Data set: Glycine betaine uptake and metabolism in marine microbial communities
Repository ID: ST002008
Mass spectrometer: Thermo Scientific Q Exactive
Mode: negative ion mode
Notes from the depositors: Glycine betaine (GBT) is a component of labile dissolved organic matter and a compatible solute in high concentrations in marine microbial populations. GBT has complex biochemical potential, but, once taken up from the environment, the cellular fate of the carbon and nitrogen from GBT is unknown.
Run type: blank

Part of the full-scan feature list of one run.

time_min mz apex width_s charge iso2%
8.39 91.0290 5.5e5 6 - -
8.39 123.0554 3.0e5 16 - -
8.39 102.0549 1.8e5 17 - -
8.39 76.9902 1.4e5 16 - -
8.40 130.0401 3.8e5 7 - -
8.40 165.0186 2.7e5 50 - -
8.40 186.0780 2.3e5 7 - -
8.40 95.9790 1.3e5 10 - -
8.44 90.9702 5.0e5 45 - -
8.44 180.9575 2.3e5 15 - -
8.44 92.0494 1.6e5 30 - -
8.44 172.9764 1.4e5 9 - -
8.45 140.9647 2.3e5 15 - -
8.45 165.8938 1.8e5 22 - -
8.45 162.9593 1.7e5 22 - -
8.45 228.9318 1.5e5 13 - -
8.45 156.9423 1.4e5 14 - -
8.47 116.9275 4.8e5 26 - -
8.47 188.9389 1.2e5 12 - -
8.48 60.9797 5.7e5 6 - -
8.48 61.9984 2.1e5 6 - -
8.48 246.9299 1.6e5 12 - -
8.48 259.7320 1.3e5 4 - -
8.50 123.9010 4.0e5 12 - -
8.50 257.7338 1.3e5 4 - -
8.52 82.0286 4.4e5 6 - -
8.52 68.0130 3.1e5 17 - -
8.52 138.8743 1.8e5 8 - -
8.53 145.0511 5.8e5 16 - -
8.53 134.0350 3.4e5 4 - -
8.53 163.0617 2.8e5 12 - -
8.53 133.0511 2.6e5 3 - -
8.53 159.0668 2.6e5 3 - -
8.53 118.0400 2.3e5 5 - -
8.53 157.0510 1.8e5 4 - -
8.53 348.8700 1.5e5 8 - -
8.55 346.8720 2.6e5 11 - -
8.55 60.9781 2.2e5 13 - -
8.56 136.8766 1.9e5 8 - -
8.60 96.0081 1.0e5 13 - -
8.61 60.9567 3.8e5 37 - -
8.61 119.9459 1.7e5 11 - -
8.63 172.8298 2.2e5 6 - -
8.64 182.9295 3.2e5 11 - -
8.64 61.0269 2.4e5 6 - -
8.64 173.8280 1.2e5 12 - -
8.66 60.8696 6.2e5 5 - -
8.66 228.0209 1.8e5 8 - -
8.67 171.8308 3.9e5 19 - -
8.67 184.9267 1.2e5 18 - -
8.67 74.9607 9.5e4 7 - -
8.67 88.0028 8.6e4 8 - -
8.71 145.0511 5.7e5 7 - -
8.71 92.0242 5.1e5 5 - -
8.71 82.0286 4.1e5 4 - -
8.71 136.0507 3.9e5 9 - -
8.71 81.0446 3.8e5 5 - -
8.71 121.0508 3.5e5 6 - -
8.71 107.0240 2.8e5 7 - -
8.71 170.8326 2.4e5 16 - -
8.71 110.0348 2.3e5 7 - -
8.71 118.0399 2.2e5 10 - -
8.71 138.0663 2.0e5 7 - -
8.71 111.0552 1.8e5 7 - -
8.71 99.0188 1.8e5 7 - -
8.71 168.8355 1.7e5 18 - -
8.71 173.0824 1.6e5 26 - -
8.72 60.9667 5.3e5 7 - -
8.72 132.8993 1.3e5 17 - -
8.74 136.8621 3.4e5 34 - -
8.74 61.0173 2.6e5 5 - -
8.74 135.8938 2.2e5 39 - -
8.75 61.0165 4.1e5 7 - -
8.75 306.9309 2.2e5 9 - -
8.75 344.8919 1.2e5 8 - -
8.75 378.9661 1.2e5 9 - -
8.75 166.8347 7.4e4 25 - -
8.77 171.1384 1.2e5 22 - -
8.77 383.9626 1.1e5 8 - -
8.79 61.0271 2.7e5 17 - -
8.80 293.1762 1.8e5 61 - -
8.80 306.9187 1.1e5 7 - -
8.82 189.0157 1.9e5 14 - -
8.82 304.9337 1.8e5 14 - -
8.82 342.8949 1.6e5 11 - -
8.82 158.9082 1.4e5 29 - -
8.82 284.9363 1.3e5 10 - -
8.82 136.0120 1.1e5 15 - -
8.82 114.0186 1.1e5 21 - -
8.82 268.8013 1.1e5 27 - -
8.83 60.9786 1.9e5 23 - -
8.83 137.8909 7.5e4 20 - -
8.83 346.8905 6.6e4 6 - -
8.85 208.9343 2.3e5 13 - -
8.85 228.0247 1.8e5 38 - -
8.85 199.1699 1.2e5 17 - -
8.87 60.9667 5.2e5 10 - -
8.87 159.9046 2.8e5 22 - -
8.87 188.0924 1.2e5 31 - -
8.88 74.9607 1.3e5 30 - -
8.88 210.8420 9.3e4 22 - -
8.88 346.8722 8.0e4 10 - -
8.88 115.0390 7.6e4 9 - -
8.90 60.8697 5.6e5 12 - -
8.90 133.8861 3.5e5 20 - -
8.90 156.9112 1.7e5 27 - -
8.90 188.8474 1.5e5 16 - -
8.90 246.8066 1.1e5 23 - -
8.90 208.0613 9.2e4 15 - -
8.91 60.9794 1.8e5 22 - -
8.91 156.0425 1.3e5 8 - -
8.91 262.7842 1.3e5 21 - -
8.91 92.0495 1.0e5 18 - -
8.91 193.0502 8.7e4 20 - -
8.93 152.8829 1.7e5 31 - -
8.93 164.8387 1.7e5 20 - -
8.93 270.7983 1.2e5 19 - -
8.94 150.8858 1.8e5 14 - -
8.94 264.7813 9.6e4 17 - -
8.94 190.8444 6.4e4 10 - -
8.96 60.9568 1.9e5 16 - -
8.96 122.0349 1.9e5 9 - -
8.96 68.0130 1.5e5 8 - -
8.96 228.0195 1.3e5 8 - -
8.96 176.8583 1.2e5 25 - -
8.96 95.0240 1.1e5 23 - -
8.96 266.8040 9.4e4 27 - -
8.96 124.0507 9.2e4 6 - -
8.98 186.8502 8.0e4 16 - -
8.98 94.9559 7.8e4 19 - -
8.98 99.0189 7.3e4 9 - -
8.99 61.0078 9.7e4 4 - -
9.01 136.8799 7.5e4 8 - -
9.01 284.2680 7.5e4 16 - -
9.02 61.0270 1.5e5 17 - -
9.02 201.1129 1.4e5 11 - -
9.02 286.8804 1.1e5 26 - -
9.04 202.8280 1.2e5 12 - -
9.05 131.0354 4.2e5 4 - -
9.05 171.0668 3.3e5 4 - -
9.05 130.0401 3.1e5 5 - -
9.05 148.0507 2.9e5 3 - -
9.05 121.0509 2.9e5 5 - -
9.05 118.0400 2.8e5 7 - -
9.05 186.0780 2.5e5 8 - -
9.05 204.8250 1.2e5 19 - -
9.05 137.0347 8.6e4 20 - -
9.05 134.8966 8.0e4 7 - -
9.07 228.0222 1.2e5 24 - -
9.07 259.9363 5.2e4 14 - -
9.09 60.9739 9.0e4 6 - -
9.09 72.9919 6.9e4 44 - -
9.12 61.0097 9.7e4 19 - -
9.13 246.0574 2.7e5 53 - -
9.13 148.8630 2.6e5 50 - -
9.13 188.8794 7.6e4 7 - -
9.13 288.8773 7.0e4 5 - -
9.16 180.8591 3.3e5 6 - -
9.16 96.9210 2.5e5 69 - -
9.16 177.8593 2.1e5 4 - -
9.16 174.8603 2.0e5 5 - -
9.16 178.8584 2.0e5 12 - -
9.16 182.8610 1.7e5 29 - -
9.16 346.8723 1.7e5 8 - -
9.16 182.8561 1.3e5 12 - -
9.16 179.8598 8.3e4 12 - -
9.16 348.8706 7.1e4 9 - -
9.16 138.8593 6.6e4 12 - -
9.16 113.9229 6.1e4 8 - -
9.18 61.9912 7.4e4 8 - -
9.18 208.0613 6.0e4 11 - -
9.20 186.0780 2.3e5 6 - -
9.20 122.0349 2.0e5 6 - -
9.20 257.9393 1.8e5 18 - -
9.20 68.0130 1.8e5 8 - -
9.20 99.0189 8.9e4 8 - -
9.20 111.0189 6.8e4 11 - -
9.20 137.8909 5.9e4 8 - -
9.21 109.0396 5.5e5 6 - -
9.21 91.0290 4.8e5 5 - -
9.21 131.0354 4.5e5 8 - -
9.21 65.0134 3.7e5 7 - -
9.21 92.0243 3.7e5 6 - -
9.21 171.0668 3.5e5 7 - -
9.21 148.0508 3.2e5 9 - -
9.21 134.0350 3.1e5 6 - -
9.21 136.0507 3.1e5 6 - -
9.21 157.0512 2.9e5 5 - -
9.21 159.0668 2.8e5 8 - -
9.21 121.0509 2.7e5 9 - -
9.21 163.0618 2.5e5 5 - -
9.21 133.0510 2.4e5 10 - -
9.21 118.0401 2.3e5 11 - -
9.21 147.0668 2.2e5 8 - -
9.21 90.0086 2.1e5 7 - -
9.21 124.0507 1.8e5 8 - -
9.21 107.0241 1.7e5 8 - -
9.21 110.0349 1.5e5 10 - -
9.21 146.0716 1.5e5 13 - -
9.21 144.0559 1.5e5 10 - -
